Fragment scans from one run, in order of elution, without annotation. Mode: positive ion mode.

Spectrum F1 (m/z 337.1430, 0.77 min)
#Peak m/z|intensity
112.0868|463
118.0692|463
129.1031|425
172.0383|463
177.1005|444
182.0831|425
183.0368|500
183.1068|388
184.9544|388
188.1426|500
196.0903|536
199.1958|425
201.0071|388
204.0206|425
208.9663|407
233.0809|463
240.0475|425
249.1645|500
265.1240|555
268.1987|425
272.1697|999
276.1432|407
277.0361|463
286.2992|463
290.1779|425
295.9917|463
301.9807|425
315.8219|500

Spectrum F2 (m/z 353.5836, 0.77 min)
#Peak m/z|intensity
129.1005|999
130.0853|253
130.9894|253
133.0478|264
143.1185|241
145.1020|517
153.0938|298
166.0078|241
167.0624|241
189.0082|276
191.9609|253
207.1337|276
208.1020|253
209.0611|276
215.1391|241
241.1392|276
243.1379|310
249.0898|264
251.1176|253
257.1927|276
274.7276|241
293.0674|253
300.2935|241
302.1777|241
313.0260|264
317.1766|287
351.1721|276
351.8506|344

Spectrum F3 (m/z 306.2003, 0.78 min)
#Peak m/z|intensity
102.0544|181
110.0709|109
129.0648|139
130.0688|59
132.1006|479
137.0730|67
147.0766|593
148.0808|72
150.0583|62
155.1168|64
157.0623|79
164.8774|59
173.1282|119
175.0709|999
176.0716|159
185.1302|69
197.0800|62
201.1253|136
214.0177|67
219.1327|781
220.1377|131
229.1210|136
242.1530|97
244.1373|62
270.1514|141
271.1635|64
288.1570|134
289.1523|72

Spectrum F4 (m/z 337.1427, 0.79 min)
#Peak m/z|intensity
93.0633|147
99.0411|160
105.0664|133
110.0650|147
110.9740|133
128.0276|127
129.1024|260
137.0521|140
137.0754|187
151.0710|153
155.0824|220
158.0912|147
167.1242|133
176.1019|147
179.0003|153
183.0778|153
184.0256|127
198.0359|133
200.0050|133
209.0987|140
226.0592|140
226.1612|353
249.1621|999
272.1711|573
290.2086|133
304.1027|147
322.1716|167
335.2158|280

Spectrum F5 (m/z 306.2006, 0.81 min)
#Peak m/z|intensity
102.0547|145
113.0580|37
129.0658|141
132.1016|411
147.0759|935
148.0789|92
155.1170|32
157.0608|40
173.1318|99
174.1317|38
175.0715|999
176.0762|51
183.1131|87
201.1222|133
219.1335|839
220.1346|85
221.1382|33
228.8540|31
229.1169|112
258.1384|55
261.1451|38
270.1408|91
288.1539|260
289.1522|36

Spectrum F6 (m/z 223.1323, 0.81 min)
#Peak m/z|intensity
78.0170|51
97.9735|54
103.0532|369
105.0378|78
105.0690|127
109.0989|57
112.0427|62
118.0650|70
120.0806|999
120.1295|35
121.0302|57
121.0835|280
123.0797|51
134.1027|51
137.0940|54
141.0520|78
141.9531|59
152.0648|78
163.0800|51
169.0886|70
178.0307|59
180.0393|57
183.9177|54
190.1253|59
207.0824|54
220.9590|48
221.0766|51
221.1150|62

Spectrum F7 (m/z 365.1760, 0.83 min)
#Peak m/z|intensity
105.0697|832
110.0709|766
129.1016|799
130.0445|699
147.0827|832
147.1113|732
157.0180|766
157.0878|732
182.0001|666
188.0936|732
193.0866|865
206.1163|732
224.0959|666
225.0677|732
229.1548|699
252.1270|666
253.1572|699
255.1320|899
261.0091|832
282.0226|799
287.0602|699
290.0663|832
299.1439|699
328.1339|999
341.1694|799
341.2649|732
356.7172|799
357.2194|865

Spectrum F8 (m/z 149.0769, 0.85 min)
#Peak m/z|intensity
105.0326|999
106.0355|239
112.0447|123
126.9477|116
139.9795|123

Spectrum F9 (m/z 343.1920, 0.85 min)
#Peak m/z|intensity
99.0827|44
104.9339|51
105.0333|373
106.0366|47
116.0685|58
117.0667|51
144.9943|70
155.0883|61
155.1079|49
157.0803|65
157.1070|61
163.0746|999
163.1180|58
164.0772|105
164.0997|47
171.0800|49
185.1639|56
197.0856|65
239.0843|49
249.1642|49
257.2547|49
272.1693|130
273.1665|54
286.0067|56
291.1882|49
315.0839|75
331.7056|47
340.6915|82

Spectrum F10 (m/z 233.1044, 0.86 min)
#Peak m/z|intensity
94.0646|115
95.0608|219
97.0644|33
117.0560|36
128.0703|31
132.0884|33
136.0808|33
144.0788|33
145.0446|36
159.0702|37
159.0978|40
161.0053|37
165.9950|34
171.0956|44
176.0648|31
181.0865|64
188.0882|39
188.1186|999
189.0574|33
189.1222|137
190.1225|54
193.0479|37
210.9913|34
214.0952|51
214.1662|31
215.0137|34
215.0873|42
231.0833|117

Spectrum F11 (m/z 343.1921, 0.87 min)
#Peak m/z|intensity
97.9912|70
99.0530|70
105.0335|552
106.0362|64
116.0728|88
154.9668|76
163.0748|999
164.0765|213
183.0734|58
197.1247|61
211.0900|61
212.1516|64
220.9996|64
221.0351|67
225.1065|64
227.1546|73
230.1146|67
231.1456|73
249.1547|82
266.2130|58
272.1643|58
274.1842|70
277.0759|76
296.1253|67
341.0923|73
341.1988|111
341.2245|79
341.2832|91

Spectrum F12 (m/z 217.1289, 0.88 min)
#Peak m/z|intensity
105.0340|758
130.0853|655
138.8268|723
155.9808|655
157.0479|723
176.0701|895
176.1097|895
181.0831|758
182.9294|655
184.1037|723
187.0301|482
198.0806|999
200.0584|655
201.1182|585
215.0255|689

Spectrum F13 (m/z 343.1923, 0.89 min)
#Peak m/z|intensity
105.0331|487
106.0366|47
110.0751|49
116.0685|43
149.0615|43
152.9905|49
163.0755|999
164.0788|213
176.0886|51
183.0961|43
185.1168|43
209.1130|51
211.0901|43
211.1507|49
213.1635|45
225.1781|51
227.1633|47
233.0418|43
235.0677|41
256.0857|73
265.0205|41
272.1075|53
285.0559|45
309.3154|43
315.1545|51
323.1108|41
327.0650|49
341.1988|49

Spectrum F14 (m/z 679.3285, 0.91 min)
#Peak m/z|intensity
121.0499|47
149.0579|61
163.0774|102
171.1112|52
175.0296|57
196.0153|52
243.0017|47
246.1516|59
292.9008|52
306.1483|47
312.0982|50
317.1556|45
335.1803|47
336.1056|61
337.1045|487
338.1014|208
340.2263|52
365.1343|999
366.1361|239
367.1387|125
382.0443|45
401.9384|68
429.0488|50
492.0572|52
519.7508|59
542.7878|76
607.0473|54
635.4274|47

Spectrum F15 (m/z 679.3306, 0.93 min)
#Peak m/z|intensity
105.0399|59
123.0775|52
130.0536|52
194.9061|72
243.1102|67
257.9856|54
321.0021|67
327.0507|72
337.1031|699
338.1102|222
339.1168|34
339.2221|62
363.9058|59
365.1349|999
366.1396|447
367.1490|36
379.1507|52
459.1846|67
484.5528|52
497.7722|57
498.0961|49
505.5656|49
511.9384|52
591.5979|49
675.3297|54

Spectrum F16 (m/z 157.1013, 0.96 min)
#Peak m/z|intensity
95.0843|454
97.0624|500
106.9944|999
109.1030|500
110.0712|522
113.9617|431
114.0987|431
125.0328|636
129.0194|431
130.0657|704
133.0363|477
135.9463|522
137.0334|590
140.0383|636
141.0944|454
145.0422|500
148.0194|545
155.0633|500

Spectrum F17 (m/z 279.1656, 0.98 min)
#Peak m/z|intensity
91.0540|90
107.0504|50
114.0575|35
116.0701|999
119.0489|51
120.0826|33
136.0753|488
137.0771|38
147.0442|65
164.0767|34
219.0478|42
234.1098|34
262.1064|54
263.1005|32

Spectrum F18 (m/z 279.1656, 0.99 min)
#Peak m/z|intensity
91.0545|197
92.0555|58
107.0519|56
108.0794|51
114.0584|61
116.0707|999
117.0538|51
117.0747|105
119.0476|95
120.0543|87
121.0651|97
122.0713|53
136.0752|926
137.0783|177
141.0188|53
147.0397|100
149.0193|56
160.9917|61
191.0728|58
205.1211|66
215.0253|51
217.1062|51
221.0882|51
227.0915|56
234.1168|70
262.1052|175
263.0334|56
277.1460|53

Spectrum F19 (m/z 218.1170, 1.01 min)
#Peak m/z|intensity
93.0422|171
105.0336|187
107.0751|211
110.0686|187
111.0451|171
117.0559|171
119.0304|171
120.0834|203
125.0951|187
128.0478|203
129.0645|179
130.0721|211
131.0054|211
132.0703|203
133.0730|219
141.0920|179
145.0748|999
146.0835|195
155.0674|260
157.0802|179
167.0690|357
171.0319|203
172.0838|179
173.1014|179
174.0549|179
174.1014|707
178.9973|309
213.0792|195

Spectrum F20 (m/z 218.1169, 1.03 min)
#Peak m/z|intensity
91.0526|177
95.0610|149
113.0613|163
119.0673|156
119.0847|163
121.0980|149
128.0450|183
130.0651|306
132.0684|177
133.0703|204
139.0729|163
145.0762|999
147.0886|170
155.0658|245
158.0737|272
159.0777|204
169.0937|190
171.0306|177
172.0841|483
174.1015|775
175.1076|258
177.1667|177
185.0086|299
191.0550|183
195.0310|149
197.0103|163
200.0555|177
207.0536|156

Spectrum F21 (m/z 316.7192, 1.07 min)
#Peak m/z|intensity
105.0327|135
114.0976|31
149.0599|999
150.0619|215
204.1319|37
215.1390|59
237.0655|30
243.0697|44
243.1332|114
303.1601|34
308.1810|52
315.1296|36

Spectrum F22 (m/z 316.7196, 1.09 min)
#Peak m/z|intensity
105.0333|297
121.0279|37
129.0554|35
130.0875|86
134.0426|45
149.0589|999
150.0616|180
157.0976|39
160.1149|40
167.0006|37
171.1110|35
180.1004|35
189.0937|35
189.1147|40
191.0528|40
204.1366|37
205.0897|47
222.0766|35
223.1120|39
225.1540|35
243.1364|77
275.9977|37
276.1134|42
281.2549|40
299.2605|37
307.6769|45
313.8073|35
315.0660|42

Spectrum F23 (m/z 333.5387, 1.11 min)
#Peak m/z|intensity
105.0340|186
110.0705|106
111.9226|35
129.0991|116
149.0598|999
150.0627|269
159.1129|102
161.0876|44
168.9901|39
191.0226|42
195.1071|39
219.1118|35
220.0988|35
242.1220|77
252.1308|69
271.1075|129
280.1335|37
283.0116|42
298.1300|71
310.8486|42
313.2053|50
314.1810|47
315.1210|136
317.1269|37
324.6563|40
327.8328|45
328.1660|45
331.1479|42

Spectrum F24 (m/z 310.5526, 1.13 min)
#Peak m/z|intensity
99.0569|275
129.1034|622
130.0822|245
137.1312|255
139.0964|255
146.0593|255
153.1430|265
168.1126|245
178.0794|255
179.0880|245
209.1647|265
214.1225|550
215.1413|438
222.1242|234
240.1379|408
243.1323|418
247.1415|275
257.2069|285
262.1217|245
275.1711|999
277.1289|245
282.1128|265
295.1993|398
304.8461|489
305.6856|255
308.1213|234
308.1904|255

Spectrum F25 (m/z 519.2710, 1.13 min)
#Peak m/z|intensity
118.0647|117
130.0661|36
132.0794|48
143.0740|37
144.0821|103
146.0598|516
159.0913|43
160.0773|34
188.0711|639
189.0755|101
205.0967|999
206.0992|135
207.1082|50

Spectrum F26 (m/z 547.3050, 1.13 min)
#Peak m/z|intensity
118.0656|124
132.0795|37
143.0719|39
144.0796|167
145.0823|33
146.0614|427
147.0608|59
159.0912|58
160.0749|59
170.0625|119
188.0701|725
189.0735|99
205.0969|999
206.0997|155
337.1043|85
339.1146|38
530.5128|32
545.5753|33

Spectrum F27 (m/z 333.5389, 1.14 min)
#Peak m/z|intensity
90.9369|67
100.1125|67
105.0331|159
107.0567|83
110.0710|70
113.9915|64
123.1436|70
146.0570|70
149.0105|74
149.0586|999
150.0590|107
171.0722|67
186.1001|86
186.1208|74
188.0664|104
198.2233|86
200.0724|89
205.0938|113
206.0963|80
206.1362|74
214.1546|64
217.1445|80
225.1363|70
239.2350|77
252.1340|64
253.1426|80
298.1371|113
315.1204|89

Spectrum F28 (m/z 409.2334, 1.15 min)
#Peak m/z|intensity
117.0702|40
118.0654|155
130.0651|49
132.0815|74
142.0640|81
143.0724|58
144.0807|179
146.0595|369
147.0606|34
159.0922|67
160.0975|30
170.0600|86
188.0701|793
189.0724|81
190.0712|31
205.0970|999
206.1001|130
209.0785|36

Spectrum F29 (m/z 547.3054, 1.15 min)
#Peak m/z|intensity
117.0680|48
118.0655|49
132.0794|50
142.0657|36
144.0798|141
146.0591|592
147.0632|43
159.0906|114
170.0565|75
188.0706|677
189.0730|128
205.0973|999
206.0987|170
337.1025|64

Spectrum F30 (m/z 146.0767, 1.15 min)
#Peak m/z|intensity
78.9629|47
89.0393|47
90.0442|53
91.0523|126
92.0591|122
103.0584|60
105.0305|49
106.0633|42
115.0106|58
115.0549|168
116.0527|44
117.0569|330
118.0649|999
119.0683|244
131.0669|49
141.0590|91
143.0727|69
144.0801|638

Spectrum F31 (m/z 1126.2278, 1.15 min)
#Peak m/z|intensity
118.0629|47
132.0804|41
144.0787|42
146.0593|168
147.0638|38
170.0585|35
188.0712|725
189.0737|69
205.0969|999
206.1004|126
677.9724|43
789.9944|54
922.0112|440
923.0059|91

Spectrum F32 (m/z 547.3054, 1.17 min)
#Peak m/z|intensity
117.0539|46
118.0638|124
132.0806|82
144.0798|92
146.0591|412
147.0649|63
159.0927|75
170.0587|92
188.0704|688
189.0724|206
190.0709|59
205.0978|999
206.0989|316
233.0722|79
337.1066|154
338.1109|44
341.0189|33
535.9811|34

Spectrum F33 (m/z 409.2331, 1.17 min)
#Peak m/z|intensity
116.0536|35
118.0651|144
119.0663|57
120.0783|33
132.0804|154
143.0726|50
144.0812|153
145.0733|32
146.0596|621
158.0112|31
159.0941|111
160.0966|35
170.0609|82
171.0644|33
188.0700|697
189.0722|58
190.0748|53
204.0888|36
205.0966|999
206.1022|93
221.0854|32
225.1125|55
272.0517|31
285.0862|33
301.0694|32
368.1891|31

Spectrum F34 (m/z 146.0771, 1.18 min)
#Peak m/z|intensity
77.9712|51
89.0375|49
91.0573|49
102.0515|44
103.9605|44
104.0335|51
105.0327|93
105.9547|51
107.8687|49
113.0572|72
116.0555|47
116.0749|84
117.0589|70
118.0645|999
119.0674|133
121.9703|51
122.0221|44
127.0586|65
127.0777|49
142.0667|47
143.0721|103
144.0382|47
144.0804|698
144.1671|51

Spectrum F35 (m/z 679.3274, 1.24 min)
#Peak m/z|intensity
122.9605|41
143.0757|39
144.8985|46
172.9837|44
207.0621|39
211.1044|43
238.0339|39
257.1111|48
284.1702|37
306.0994|41
312.1296|50
337.1038|539
337.1559|37
338.1052|102
365.0747|48
365.1336|999
366.1371|306
367.1443|50
432.9452|43
447.0459|41
471.1165|39
481.2536|37
484.8326|37
509.1077|39
542.5419|37
635.3167|41
641.8132|37
658.8192|43

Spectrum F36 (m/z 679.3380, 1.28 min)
#Peak m/z|intensity
110.0688|47
130.0649|49
133.0501|45
164.0894|45
167.0701|123
205.1058|45
207.1108|49
229.0102|51
248.1050|58
261.1472|51
301.1486|47
311.0240|49
313.2187|47
329.1754|47
334.1362|78
337.1049|530
337.9962|49
338.1044|172
339.0952|49
348.0715|54
365.1356|999
366.1379|252
455.1073|60
463.0397|49
485.0384|45
487.5113|54
541.5745|51
645.0563|45

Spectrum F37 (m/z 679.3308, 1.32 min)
#Peak m/z|intensity
164.0767|45
199.1649|40
265.0236|36
313.0541|49
315.1190|36
331.8322|43
337.0428|40
337.1038|479
338.1137|58
363.1662|38
365.1362|999
366.1403|173
366.2000|45
367.1349|77
398.1164|36
446.5037|45
499.0634|36
546.5135|36
549.6276|43
582.5499|36
593.0878|40
637.5286|41
669.6470|38

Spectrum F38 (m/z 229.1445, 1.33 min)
#Peak m/z|intensity
96.0542|54
105.0344|175
109.9853|54
115.0937|51
116.0719|143
118.0850|167
127.0776|51
138.0889|97
142.0643|54
145.9295|51
148.0943|59
149.0605|137
149.1269|54
153.0962|70
155.1205|62
163.0696|54
165.0868|51
167.0135|75
167.0829|65
171.0929|59
183.1119|999
184.1153|121
188.9726|65
189.1339|70
193.1196|62
211.0841|57
217.0506|75
220.0310|59

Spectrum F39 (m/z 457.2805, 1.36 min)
#Peak m/z|intensity
105.0357|70
114.0870|58
118.0837|154
127.0821|61
138.0930|124
162.9884|73
173.0307|64
177.0317|58
183.1143|263
184.1151|61
211.1058|88
215.1041|58
229.1180|999
230.1248|188
277.1519|70
295.0434|61
295.1337|76
297.0360|88
297.0942|70
299.1252|61
304.0782|58
311.1082|73
327.1835|64
330.0707|64
361.0966|73
381.8343|82
384.2002|61
415.1802|67

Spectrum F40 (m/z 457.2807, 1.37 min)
#Peak m/z|intensity
87.9210|46
92.9980|35
114.0933|44
118.0896|44
119.0863|77
141.1108|44
149.0978|49
154.9815|39
155.1177|42
183.1118|161
197.0185|35
199.1004|44
209.1416|48
220.9906|39
229.1171|999
230.1190|194
241.0805|46
249.0485|44
262.9592|37
295.0790|40
295.8104|51
296.0532|40
297.1353|39
315.0573|68
341.7055|48
364.1368|48
438.1403|37
455.1806|71

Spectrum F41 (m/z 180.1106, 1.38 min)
#Peak m/z|intensity
97.1021|130
97.9360|95
107.0936|141
115.0063|100
120.0456|125
121.9747|100
125.1013|120
127.0030|110
129.0284|125
132.0108|100
135.0783|110
136.0390|100
136.0714|105
141.9594|186
143.1051|467
154.0621|115
155.0409|296
155.1177|120
157.9261|115
162.0811|201
163.1280|125
165.0816|100
168.0919|135
169.0341|141
170.0723|135
171.0847|999
171.1990|135
172.0882|110

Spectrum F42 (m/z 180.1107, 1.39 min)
#Peak m/z|intensity
97.9691|96
105.0275|137
105.0418|110
105.0764|119
108.9950|123
109.0427|96
112.9958|91
118.0432|100
125.0956|274
126.0620|114
127.0507|110
129.0215|91
138.0617|96
138.9884|105
141.9565|251
143.1057|529
144.1121|187
147.0677|119
147.0846|132
156.9705|87
159.9213|91
162.0769|233
163.0315|100
165.0816|110
171.0840|999
173.0882|114

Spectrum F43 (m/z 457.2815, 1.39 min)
#Peak m/z|intensity
105.0295|64
118.0865|58
138.0944|68
142.9971|68
143.1065|68
144.9870|68
149.0565|85
162.9985|75
163.0747|68
180.0870|75
181.0489|75
183.1105|193
184.1184|61
229.1167|999
230.1178|237
231.1248|54
271.0881|78
277.0359|71
277.1385|64
279.0949|81
297.0363|51
299.1173|78
305.0392|71
316.0464|71
372.1788|71
378.1172|81
417.2690|64
455.1757|71

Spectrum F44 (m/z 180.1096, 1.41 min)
#Peak m/z|intensity
110.1001|244
118.0606|255
123.0421|213
125.0617|213
125.0951|414
129.1617|266
138.0926|213
141.9573|393
143.1057|999
144.1098|202
145.9343|202
147.0425|191
149.0978|213
150.0705|234
152.0451|255
152.1456|223
162.1873|330
163.1295|234
171.0830|893
172.0834|298
172.8033|255

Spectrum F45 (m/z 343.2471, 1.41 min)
#Peak m/z|intensity
105.0323|165
163.0749|492
164.0799|55
183.0989|999
184.1018|54
185.1099|45

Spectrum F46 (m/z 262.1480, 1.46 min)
#Peak m/z|intensity
103.0542|81
115.0542|114
116.0525|126
116.0682|78
117.0559|149
123.0774|88
130.0657|201
132.0778|315
132.1006|162
142.0643|130
143.1062|133
144.0795|234
145.0821|149
159.0910|208
167.0882|78
170.0581|162
198.1173|97
199.0625|97
203.0801|204
213.0850|78
217.0703|97
219.0618|81
221.1503|91
244.1185|149
245.0923|999
246.0995|211
255.1191|91
259.1268|88

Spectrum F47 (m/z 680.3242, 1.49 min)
#Peak m/z|intensity
149.0419|59
161.8557|49
219.1059|61
225.0825|46
283.1187|49
321.1514|54
336.1490|51
337.0063|51
337.1037|491
338.1082|125
339.0967|46
355.7588|51
363.1094|54
365.1351|999
366.1413|222
367.1414|51
368.1380|44
395.0003|66
411.0902|49
430.9574|51
506.2673|49
519.2473|46
521.2655|49
552.1850|46
612.4475|59
677.3198|56

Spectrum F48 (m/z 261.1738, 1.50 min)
#Peak m/z|intensity
111.0807|69
117.0595|69
129.0690|84
130.0493|290
132.0748|99
132.1024|999
133.1050|123
136.0723|93
137.0706|69
144.9511|81
152.1088|129
159.0926|159
171.0799|66
172.0878|72
173.9893|66
198.1110|308
202.9711|66
203.0872|81
209.0639|75
209.1058|81
219.0353|69
223.1477|75
225.0914|66
227.0555|69
227.1215|93
244.1166|374
245.0914|320
245.1246|209

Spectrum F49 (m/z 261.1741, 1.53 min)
#Peak m/z|intensity
79.0635|58
114.0551|91
117.9353|58
125.0942|60
129.1029|58
130.0542|131
132.1015|999
134.1048|58
141.0869|184
143.1066|93
144.0811|65
144.1124|58
151.1710|58
153.0913|88
163.0773|60
175.9724|58
195.0892|60
198.1126|400
199.1151|103
200.1004|58
215.1442|78
220.0310|60
221.0778|58
225.1183|70
233.1783|55
244.1170|641
245.0901|98
246.0945|63

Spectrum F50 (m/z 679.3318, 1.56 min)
#Peak m/z|intensity
220.9937|55
225.1034|50
248.2084|55
248.8071|50
249.0518|52
249.0989|52
258.0110|52
277.2215|50
295.0689|58
317.0599|55
321.0696|63
337.1030|638
338.1067|107
349.4083|60
361.9738|52
363.6781|65
365.1348|999
366.0632|60
366.1376|303
367.1457|102
368.0822|63
383.7171|58
415.1154|58
423.8586|58
454.2807|60
552.0451|55
559.3099|52
630.6495|55

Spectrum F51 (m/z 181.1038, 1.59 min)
#Peak m/z|intensity
93.0690|362
97.9704|620
100.0349|362
123.0433|362
137.0590|413
137.1382|327
141.0841|396
141.9586|999
143.1019|413
143.9618|431
153.0569|345
155.0750|758
155.1103|413
159.9703|293
163.9417|396
164.1098|379
165.0908|431
165.1126|379
170.0594|465
179.0640|568
179.1037|258

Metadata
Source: Homo sapiens
Instrument: maXis
Sample: material: skin swab
Dataset: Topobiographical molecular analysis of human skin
